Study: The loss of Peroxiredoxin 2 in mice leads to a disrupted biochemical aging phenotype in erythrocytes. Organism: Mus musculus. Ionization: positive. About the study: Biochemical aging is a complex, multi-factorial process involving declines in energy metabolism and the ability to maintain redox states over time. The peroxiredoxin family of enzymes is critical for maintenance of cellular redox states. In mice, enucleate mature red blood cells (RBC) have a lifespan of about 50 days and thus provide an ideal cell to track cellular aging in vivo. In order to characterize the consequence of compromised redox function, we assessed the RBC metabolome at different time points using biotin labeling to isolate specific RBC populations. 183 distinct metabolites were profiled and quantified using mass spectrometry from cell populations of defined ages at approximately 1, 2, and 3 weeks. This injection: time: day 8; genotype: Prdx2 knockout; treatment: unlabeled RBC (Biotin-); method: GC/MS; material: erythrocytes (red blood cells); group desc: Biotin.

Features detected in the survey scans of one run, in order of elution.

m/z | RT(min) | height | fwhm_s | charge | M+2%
81.1 | 12.16 | 6.7e4 | 1 | - | -
130.3 | 12.16 | 1.3e5 | 1 | - | -
93.0 | 12.16 | 9.1e4 | 2 | - | -
68.7 | 12.16 | 8.3e4 | 1 | - | -
80.1 | 12.16 | 6.9e4 | 1 | - | -
217.3 | 12.18 | 8.5e4 | 2 | - | -
96.1 | 12.18 | 8.0e4 | 3 | - | -
149.2 | 12.19 | 7.9e4 | 2 | - | -
206.7 | 12.20 | 2.3e5 | 3 | - | -
156.1 | 12.20 | 1.0e5 | 1 | - | -
115.3 | 12.20 | 1.0e5 | 1 | - | -
160.1 | 12.20 | 9.3e4 | 2 | - | -
59.2 | 12.20 | 8.0e4 | 2 | - | -
146.0 | 12.20 | 6.9e4 | 5 | - | -
116.1 | 12.20 | 2.5e5 | 1 | - | -
144.1 | 12.20 | 2.0e5 | 1 | - | -
174.3 | 12.20 | 1.2e5 | 2 | 1 | 26
174.0 | 12.20 | 1.1e5 | 2 | 1 | -
172.2 | 12.20 | 7.9e4 | 1 | - | -
143.3 | 12.20 | 6.7e4 | 1 | - | -
341.0 | 12.23 | 7.1e4 | 2 | - | -
209.2 | 12.25 | 1.0e5 | 2 | - | -
148.1 | 12.25 | 9.8e4 | 3 | - | -
191.3 | 12.26 | 8.2e4 | 1 | - | -
148.5 | 12.27 | 7.5e4 | 2 | - | -
281.1 | 12.28 | 1.4e5 | 2 | - | -
209.0 | 12.29 | 8.4e4 | 4 | - | -
208.1 | 12.29 | 1.7e5 | 2 | - | -
205.9 | 12.32 | 9.3e4 | 2 | - | -
72.2 | 12.32 | 9.1e4 | 2 | - | -
95.1 | 12.32 | 7.2e4 | 1 | - | -
280.8 | 12.33 | 8.4e4 | 3 | - | -
148.2 | 12.35 | 8.5e4 | 2 | - | -
66.9 | 12.35 | 8.2e4 | 2 | - | -
341.3 | 12.36 | 7.6e4 | 2 | - | -
204.2 | 12.36 | 1.8e5 | 1 | - | -
205.3 | 12.36 | 8.5e4 | 2 | - | -
146.3 | 12.36 | 1.2e5 | 2 | - | -
206.0 | 12.36 | 8.1e4 | 2 | - | -
209.2 | 12.39 | 9.5e4 | 4 | - | -
74.2 | 12.39 | 1.3e5 | 1 | - | -
193.1 | 12.39 | 7.1e4 | 3 | - | -
101.1 | 12.41 | 8.9e4 | 2 | - | -
96.1 | 12.41 | 8.2e4 | 3 | - | -
105.1 | 12.41 | 2.7e5 | 1 | - | -
104.1 | 12.41 | 2.1e5 | 1 | - | -
71.0 | 12.41 | 2.1e5 | 2 | - | -
69.1 | 12.41 | 1.5e5 | 1 | - | -
103.2 | 12.41 | 1.4e5 | 1 | - | -
119.1 | 12.41 | 1.3e5 | 1 | - | -
117.1 | 12.41 | 1.1e5 | 2 | - | -
106.0 | 12.41 | 1.0e5 | 1 | - | -
77.0 | 12.41 | 9.4e4 | 2 | - | -
301.3 | 12.41 | 9.4e4 | 1 | - | -
84.9 | 12.41 | 9.1e4 | 1 | - | -
131.1 | 12.41 | 7.7e4 | 2 | - | -
300.7 | 12.41 | 7.1e4 | 2 | - | -
56.1 | 12.42 | 1.3e5 | 1 | - | -
77.9 | 12.42 | 1.2e5 | 1 | - | -
72.5 | 12.42 | 1.1e5 | 3 | - | -
70.0 | 12.42 | 8.6e4 | 2 | - | -
89.2 | 12.42 | 8.2e4 | 1 | - | -
116.4 | 12.42 | 7.6e4 | 2 | - | -
65.0 | 12.42 | 7.8e4 | 2 | - | -
156.2 | 12.44 | 7.8e4 | 1 | - | -
59.0 | 12.45 | 8.4e4 | 1 | - | -
132.6 | 12.46 | 7.4e4 | 2 | - | -
72.3 | 12.47 | 1.3e5 | 4 | - | -
220.9 | 12.48 | 7.5e4 | 2 | - | -
206.4 | 12.51 | 2.2e5 | 3 | - | -
191.1 | 12.51 | 1.4e5 | 1 | - | -
205.2 | 12.51 | 2.0e5 | 2 | - | -
217.2 | 12.51 | 1.8e5 | 2 | - | -
333.1 | 12.51 | 8.2e4 | 2 | - | -
203.8 | 12.52 | 1.9e5 | 2 | - | -
133.2 | 12.52 | 8.3e4 | 4 | - | -
117.0 | 12.52 | 7.2e4 | 2 | - | -
131.2 | 12.52 | 7.5e4 | 1 | - | -
208.2 | 12.53 | 1.3e5 | 2 | - | -
206.5 | 12.57 | 1.6e5 | 3 | - | -
55.1 | 12.58 | 2.3e5 | 2 | - | -
69.1 | 12.58 | 1.7e5 | 2 | - | -
57.1 | 12.58 | 1.4e5 | 1 | - | -
96.1 | 12.58 | 1.2e5 | 2 | - | -
97.2 | 12.58 | 1.1e5 | 1 | - | -
221.2 | 12.58 | 6.9e4 | 2 | - | -
56.2 | 12.58 | 1.5e5 | 1 | - | -
83.2 | 12.58 | 1.3e5 | 1 | - | -
70.2 | 12.58 | 7.0e4 | 3 | - | -
117.1 | 12.59 | 1.7e5 | 1 | - | -
107.1 | 12.59 | 1.4e5 | 1 | - | -
77.0 | 12.59 | 1.4e5 | 3 | - | -
133.1 | 12.59 | 1.3e5 | 3 | - | -
146.4 | 12.59 | 1.3e5 | 2 | - | -
74.1 | 12.59 | 1.1e5 | 2 | - | -
129.1 | 12.59 | 1.1e5 | 1 | - | -
105.1 | 12.59 | 1.0e5 | 2 | - | -
66.0 | 12.59 | 9.6e4 | 2 | - | -
148.1 | 12.59 | 8.9e4 | 9 | - | -
132.2 | 12.59 | 8.1e4 | 1 | - | -
131.2 | 12.59 | 8.0e4 | 1 | - | -
145.2 | 12.59 | 7.1e4 | 1 | - | -
79.1 | 12.60 | 3.1e5 | 1 | - | -
91.1 | 12.60 | 2.0e5 | 1 | - | -
93.1 | 12.60 | 2.0e5 | 1 | - | -
67.0 | 12.60 | 1.8e5 | 1 | - | -
80.2 | 12.60 | 1.6e5 | 1 | - | -
81.1 | 12.60 | 1.4e5 | 1 | - | -
106.1 | 12.60 | 1.3e5 | 1 | - | -
95.2 | 12.60 | 1.2e5 | 2 | - | -
116.6 | 12.60 | 1.1e5 | 1 | - | -
119.1 | 12.60 | 1.0e5 | 1 | - | -
94.1 | 12.60 | 9.7e4 | 1 | - | -
135.3 | 12.60 | 8.6e4 | 1 | - | -
118.3 | 12.60 | 8.3e4 | 2 | - | -
72.0 | 12.60 | 8.3e4 | 3 | - | -
149.1 | 12.60 | 7.4e4 | 3 | - | -
117.3 | 12.60 | 8.9e4 | 1 | - | -
76.2 | 12.61 | 7.1e4 | 1 | - | -
209.1 | 12.61 | 1.3e5 | 3 | - | -
253.1 | 12.61 | 8.2e4 | 3 | - | -
156.1 | 12.61 | 7.6e4 | 2 | - | -
429.2 | 12.62 | 8.5e4 | 1 | 1 | -
256.9 | 12.62 | 9.7e4 | 1 | - | -
311.3 | 12.62 | 6.7e4 | 5 | - | -
90.8 | 12.62 | 6.7e4 | 2 | - | -
257.7 | 12.63 | 7.5e4 | 2 | - | -
95.2 | 12.64 | 7.3e4 | 1 | - | -
149.1 | 12.67 | 6.6e4 | 2 | - | -
72.4 | 12.67 | 8.3e4 | 2 | - | -
282.1 | 12.68 | 7.7e4 | 3 | - | -
280.7 | 12.69 | 1.0e5 | 2 | - | -
206.2 | 12.70 | 1.2e5 | 3 | - | -
341.1 | 12.70 | 1.1e5 | 2 | - | -
193.0 | 12.71 | 9.2e4 | 2 | - | -
146.3 | 12.71 | 9.5e4 | 2 | - | -
299.1 | 12.72 | 1.6e5 | 2 | 1 | 18
318.3 | 12.72 | 1.1e5 | 1 | - | -
315.1 | 12.72 | 8.4e4 | 2 | - | -
191.1 | 12.72 | 1.1e5 | 3 | - | -
93.1 | 12.74 | 8.5e4 | 2 | - | -
77.1 | 12.74 | 7.5e4 | 5 | - | -
69.1 | 12.75 | 7.2e4 | 1 | - | -
72.5 | 12.76 | 1.8e5 | 2 | - | -
66.2 | 12.76 | 6.9e4 | 4 | - | -
267.1 | 12.79 | 7.3e4 | 3 | - | -
206.2 | 12.80 | 8.8e4 | 4 | - | -
148.1 | 12.80 | 7.9e4 | 2 | - | -
315.1 | 12.81 | 8.2e4 | 1 | - | -
117.2 | 12.81 | 7.2e4 | 2 | - | -
300.1 | 12.82 | 7.4e4 | 1 | - | -
341.2 | 12.82 | 1.2e5 | 5 | - | -
133.0 | 12.84 | 9.2e4 | 4 | - | -
96.3 | 12.84 | 7.3e4 | 2 | - | -
72.3 | 12.86 | 2.5e5 | 1 | - | -
204.3 | 12.86 | 1.4e5 | 1 | - | -
205.2 | 12.86 | 1.4e5 | 1 | - | -
146.3 | 12.86 | 1.3e5 | 1 | - | -
217.3 | 12.86 | 1.1e5 | 1 | - | -
258.0 | 12.86 | 9.2e4 | 2 | - | -
216.6 | 12.86 | 8.1e4 | 2 | - | -
243.3 | 12.86 | 7.6e4 | 2 | - | -
244.2 | 12.86 | 7.6e4 | 1 | - | -
283.1 | 12.86 | 7.2e4 | 6 | 1 | -
103.1 | 12.86 | 1.0e5 | 1 | - | -
117.2 | 12.86 | 7.5e4 | 1 | - | -
71.3 | 12.87 | 6.7e4 | 2 | - | -
221.1 | 12.89 | 1.2e5 | 1 | 1 | -
282.2 | 12.89 | 9.9e4 | 7 | - | -
342.1 | 12.89 | 6.7e4 | 1 | - | -
206.2 | 12.91 | 8.1e4 | 4 | - | -
55.2 | 12.93 | 7.1e4 | 2 | - | -
96.0 | 12.93 | 1.4e5 | 1 | - | -
72.3 | 12.94 | 1.5e5 | 6 | - | -
193.1 | 12.94 | 8.7e4 | 2 | - | -
265.1 | 12.94 | 7.1e4 | 1 | - | -
146.4 | 12.95 | 1.0e5 | 2 | - | -
77.0 | 12.96 | 7.4e4 | 4 | - | -
67.1 | 12.96 | 6.9e4 | 2 | - | -
204.2 | 12.98 | 1.1e5 | 1 | - | -
283.2 | 12.98 | 6.8e4 | 1 | - | -
341.3 | 12.98 | 9.5e4 | 1 | - | -
340.9 | 12.99 | 1.1e5 | 5 | - | -
119.2 | 12.99 | 6.6e4 | 2 | - | -
280.6 | 13.00 | 1.1e5 | 3 | - | -
74.4 | 13.02 | 7.9e4 | 1 | - | -
283.1 | 13.03 | 6.7e4 | 3 | - | -
193.1 | 13.05 | 8.9e4 | 4 | - | -
119.4 | 13.07 | 1.1e5 | 2 | - | -
77.0 | 13.07 | 9.4e4 | 3 | - | -
329.3 | 13.07 | 6.8e4 | 1 | - | -
104.1 | 13.07 | 3.0e5 | 1 | - | -
69.1 | 13.07 | 2.2e5 | 1 | - | -
78.1 | 13.07 | 1.7e5 | 1 | - | -
117.1 | 13.07 | 1.4e5 | 1 | - | -
134.2 | 13.07 | 1.4e5 | 1 | - | -
65.2 | 13.07 | 1.3e5 | 1 | - | -
89.7 | 13.07 | 1.2e5 | 1 | - | -
96.1 | 13.07 | 1.2e5 | 1 | - | -
79.0 | 13.07 | 1.1e5 | 2 | - | -
85.2 | 13.07 | 1.1e5 | 1 | - | -
56.1 | 13.07 | 1.1e5 | 1 | - | -
106.0 | 13.07 | 1.1e5 | 1 | - | -
118.9 | 13.07 | 1.0e5 | 1 | - | -
102.9 | 13.07 | 8.6e4 | 2 | - | -
118.2 | 13.07 | 7.0e4 | 1 | - | -
132.7 | 13.08 | 1.9e5 | 2 | - | -
341.3 | 13.08 | 9.0e4 | 4 | - | -
83.0 | 13.08 | 7.3e4 | 2 | - | -
97.0 | 13.08 | 7.2e4 | 2 | - | -
146.5 | 13.09 | 1.1e5 | 3 | - | -
221.2 | 13.09 | 7.8e4 | 7 | - | -
280.7 | 13.09 | 1.3e5 | 2 | - | -
372.1 | 13.10 | 1.0e5 | 1 | 1 | -
301.2 | 13.11 | 1.1e5 | 2 | - | -
279.3 | 13.11 | 8.6e4 | 1 | - | -
267.2 | 13.11 | 7.8e4 | 1 | - | -
148.1 | 13.11 | 1.1e5 | 2 | - | -
57.2 | 13.12 | 9.6e4 | 2 | - | -
148.9 | 13.12 | 1.4e5 | 2 | - | -
354.8 | 13.13 | 6.9e4 | 1 | - | -
91.2 | 13.15 | 6.8e4 | 1 | - | -
119.0 | 13.15 | 7.3e4 | 1 | - | -
72.0 | 13.16 | 1.0e5 | 2 | - | -
267.1 | 13.17 | 7.4e4 | 4 | - | -
91.2 | 13.17 | 1.1e5 | 1 | - | -
79.1 | 13.17 | 9.0e4 | 1 | - | -
206.3 | 13.18 | 1.4e5 | 3 | - | -
205.1 | 13.19 | 7.6e4 | 3 | - | -
95.2 | 13.19 | 7.4e4 | 3 | - | -
74.1 | 13.19 | 1.4e5 | 6 | - | -
341.3 | 13.19 | 8.8e4 | 2 | - | -
67.1 | 13.20 | 1.0e5 | 1 | - | -
79.1 | 13.20 | 8.6e4 | 1 | - | -
131.5 | 13.20 | 8.0e4 | 2 | - | -
77.0 | 13.21 | 9.1e4 | 3 | - | -
315.1 | 13.23 | 8.5e4 | 1 | 1 | -
94.9 | 13.24 | 8.7e4 | 2 | - | -
283.2 | 13.26 | 6.7e4 | 2 | - | -
222.2 | 13.26 | 6.7e4 | 1 | - | -
221.1 | 13.26 | 1.4e5 | 1 | - | -
355.2 | 13.26 | 1.3e5 | 1 | - | -
96.0 | 13.26 | 9.9e4 | 2 | - | -
429.2 | 13.26 | 7.8e4 | 2 | - | -
96.1 | 13.27 | 1.2e5 | 4 | - | -
265.0 | 13.27 | 6.7e4 | 1 | - | -
327.3 | 13.28 | 7.2e4 | 2 | - | -
324.9 | 13.28 | 6.8e4 | 4 | - | -
149.1 | 13.28 | 7.1e4 | 6 | - | -
193.1 | 13.29 | 1.2e5 | 5 | - | -
93.0 | 13.29 | 8.9e4 | 4 | - | -
72.1 | 13.29 | 8.9e4 | 1 | - | -
77.1 | 13.30 | 8.5e4 | 5 | - | -
117.1 | 13.30 | 7.3e4 | 2 | - | -
340.7 | 13.30 | 6.7e4 | 2 | - | -
221.3 | 13.31 | 6.8e4 | 3 | - | -
281.4 | 13.32 | 1.8e5 | 3 | - | -
205.4 | 13.33 | 8.1e4 | 3 | - | -
341.1 | 13.33 | 1.4e5 | 3 | - | -
191.0 | 13.34 | 1.6e5 | 2 | - | -
299.2 | 13.34 | 1.0e5 | 2 | - | -
250.2 | 13.34 | 7.4e4 | 2 | - | -
316.3 | 13.34 | 7.5e4 | 2 | - | -
204.2 | 13.35 | 9.5e4 | 2 | - | -
327.0 | 13.35 | 7.5e4 | 3 | - | -
176.9 | 13.35 | 7.3e4 | 1 | - | -
343.2 | 13.35 | 6.7e4 | 6 | - | -
429.2 | 13.36 | 7.3e4 | 3 | - | -
148.1 | 13.36 | 1.3e5 | 2 | - | -
239.2 | 13.36 | 8.9e4 | 1 | - | -
59.1 | 13.36 | 7.0e4 | 6 | - | -
75.0 | 13.37 | 3.3e5 | 27 | - | -
155.7 | 13.37 | 6.7e4 | 2 | - | -
273.3 | 13.37 | 1.9e5 | 1 | - | -
274.2 | 13.37 | 1.4e5 | 1 | - | -
186.1 | 13.37 | 1.3e5 | 2 | - | -
96.2 | 13.37 | 1.1e5 | 3 | - | -
269.3 | 13.37 | 8.4e4 | 1 | - | -
156.2 | 13.38 | 1.7e5 | 1 | - | -
128.1 | 13.38 | 1.4e5 | 1 | - | -
133.1 | 13.38 | 1.4e5 | 2 | - | -
55.1 | 13.38 | 1.2e5 | 2 | - | -
346.1 | 13.38 | 1.1e5 | 1 | - | -
132.1 | 13.38 | 1.1e5 | 2 | - | -
342.2 | 13.38 | 9.5e4 | 1 | - | -
100.1 | 13.38 | 8.1e4 | 1 | - | -
359.3 | 13.38 | 7.7e4 | 1 | - | -
155.0 | 13.38 | 7.4e4 | 1 | - | -
283.1 | 13.38 | 7.4e4 | 2 | - | -
177.4 | 13.38 | 7.3e4 | 1 | - | -
299.1 | 13.38 | 1.4e5 | 2 | - | -
324.9 | 13.38 | 1.1e5 | 1 | - | -
266.9 | 13.38 | 8.8e4 | 2 | - | -
131.1 | 13.38 | 8.5e4 | 1 | - | -
187.1 | 13.38 | 7.6e4 | 1 | - | -
147.2 | 13.40 | 3.0e5 | 3 | - | -
327.2 | 13.40 | 8.8e4 | 1 | - | -
77.1 | 13.40 | 8.4e4 | 3 | - | -
282.1 | 13.40 | 1.1e5 | 2 | - | -
135.2 | 13.40 | 7.4e4 | 3 | - | -
355.2 | 13.42 | 9.6e4 | 3 | 1 | -
341.1 | 13.42 | 1.8e5 | 2 | - | -
146.2 | 13.43 | 8.9e4 | 2 | - | -
95.2 | 13.43 | 7.7e4 | 1 | - | -
311.5 | 13.43 | 7.0e4 | 4 | - | -
325.3 | 13.43 | 1.1e5 | 2 | - | -
192.1 | 13.43 | 7.2e4 | 1 | - | -
267.1 | 13.44 | 9.4e4 | 2 | - | -
69.1 | 13.44 | 7.6e4 | 2 | - | -
145.0 | 13.44 | 6.8e4 | 2 | - | -
298.9 | 13.45 | 1.3e5 | 1 | - | -
205.2 | 13.45 | 9.1e4 | 2 | - | -
342.2 | 13.46 | 8.4e4 | 2 | - | -
283.1 | 13.46 | 8.9e4 | 3 | - | -
343.0 | 13.46 | 7.2e4 | 2 | - | -
206.3 | 13.48 | 2.1e5 | 1 | - | -
239.1 | 13.48 | 7.8e4 | 1 | - | -
280.3 | 13.48 | 7.4e4 | 2 | - | -
72.3 | 13.49 | 1.8e5 | 4 | - | -
311.2 | 13.50 | 1.3e5 | 2 | - | -
325.1 | 13.53 | 1.1e5 | 2 | - | -
117.0 | 13.53 | 7.9e4 | 2 | - | -
132.8 | 13.54 | 1.2e5 | 2 | - | -
205.1 | 13.54 | 7.8e4 | 6 | - | -
204.4 | 13.54 | 7.2e4 | 2 | - | -
176.9 | 13.54 | 7.1e4 | 2 | - | -
148.0 | 13.55 | 9.6e4 | 2 | - | -
267.1 | 13.55 | 9.4e4 | 3 | - | -
96.2 | 13.56 | 6.9e4 | 2 | - | -
133.2 | 13.58 | 1.2e5 | 5 | - | -
129.2 | 13.58 | 9.4e4 | 2 | - | -
59.2 | 13.58 | 6.6e4 | 2 | - | -
135.1 | 13.58 | 7.8e4 | 3 | - | -
280.2 | 13.58 | 7.4e4 | 3 | - | -
131.2 | 13.59 | 7.0e4 | 1 | - | -
311.3 | 13.60 | 1.6e5 | 4 | - | -
429.2 | 13.60 | 1.1e5 | 1 | - | -
119.0 | 13.61 | 6.9e4 | 1 | - | -
57.2 | 13.61 | 6.8e4 | 4 | - | -
299.1 | 13.61 | 1.4e5 | 3 | - | -
77.0 | 13.61 | 7.6e4 | 3 | - | -
203.2 | 13.62 | 1.7e5 | 1 | - | -
190.7 | 13.62 | 8.0e4 | 2 | - | -
191.1 | 13.63 | 1.8e5 | 9 | - | -
206.2 | 13.63 | 1.4e5 | 3 | - | -
204.2 | 13.63 | 7.9e4 | 1 | - | -
149.1 | 13.63 | 9.1e4 | 2 | - | -
133.1 | 13.64 | 1.3e5 | 4 | - | -
205.5 | 13.64 | 1.1e5 | 6 | - | -
282.9 | 13.64 | 8.6e4 | 3 | - | -
430.2 | 13.66 | 7.6e4 | 1 | - | -
193.1 | 13.66 | 1.4e5 | 8 | - | -
94.9 | 13.67 | 7.6e4 | 2 | - | -
128.8 | 13.68 | 8.0e4 | 2 | - | -
95.6 | 13.68 | 1.1e5 | 2 | - | -
135.0 | 13.69 | 8.9e4 | 2 | - | -
132.6 | 13.69 | 7.5e4 | 3 | - | -
72.1 | 13.70 | 1.5e5 | 3 | - | -
315.2 | 13.70 | 9.8e4 | 1 | 1 | -
59.1 | 13.70 | 8.0e4 | 2 | - | -
343.1 | 13.71 | 1.4e5 | 1 | - | -
283.2 | 13.71 | 8.3e4 | 5 | - | -
343.2 | 13.73 | 7.3e4 | 1 | - | -
146.5 | 13.73 | 1.4e5 | 2 | - | -
72.2 | 13.73 | 1.2e5 | 2 | - | -
95.3 | 13.73 | 8.1e4 | 2 | - | -
96.1 | 13.73 | 1.1e5 | 6 | - | -
192.4 | 13.73 | 7.7e4 | 2 | - | -
206.3 | 13.75 | 2.0e5 | 1 | - | -
205.4 | 13.75 | 1.1e5 | 4 | - | -
340.0 | 13.75 | 7.4e4 | 1 | - | -
341.1 | 13.76 | 2.2e5 | 11 | - | -
93.1 | 13.76 | 8.5e4 | 6 | - | -
206.5 | 13.76 | 3.2e5 | 1 | - | -
95.4 | 13.77 | 9.8e4 | 1 | - | -
429.2 | 13.77 | 9.3e4 | 4 | - | -
355.6 | 13.77 | 8.0e4 | 2 | - | -
144.9 | 13.77 | 6.7e4 | 2 | - | -
340.8 | 13.80 | 1.7e5 | 2 | - | -
55.0 | 13.80 | 8.5e4 | 1 | - | -
192.2 | 13.80 | 7.0e4 | 1 | - | -
149.0 | 13.80 | 7.2e4 | 2 | - | -
120.9 | 13.81 | 7.0e4 | 1 | - | -
310.4 | 13.81 | 6.6e4 | 1 | - | -
326.3 | 13.83 | 9.9e4 | 2 | - | -
325.0 | 13.83 | 1.4e5 | 2 | - | -
192.0 | 13.83 | 8.6e4 | 2 | - | -
280.3 | 13.83 | 7.8e4 | 2 | - | -
204.3 | 13.83 | 7.2e4 | 4 | - | -
343.0 | 13.84 | 1.0e5 | 1 | - | -
206.4 | 13.85 | 2.5e5 | 2 | - | -
205.3 | 13.85 | 1.2e5 | 3 | - | -
311.4 | 13.85 | 7.5e4 | 3 | - | -
117.0 | 13.85 | 7.1e4 | 2 | - | -
325.1 | 13.85 | 8.7e4 | 3 | - | -
205.9 | 13.85 | 9.3e4 | 3 | - | -
315.1 | 13.85 | 7.1e4 | 1 | - | -
327.0 | 13.86 | 9.6e4 | 4 | - | -
205.1 | 13.87 | 1.2e5 | 5 | - | -
314.2 | 13.87 | 7.3e4 | 2 | - | -
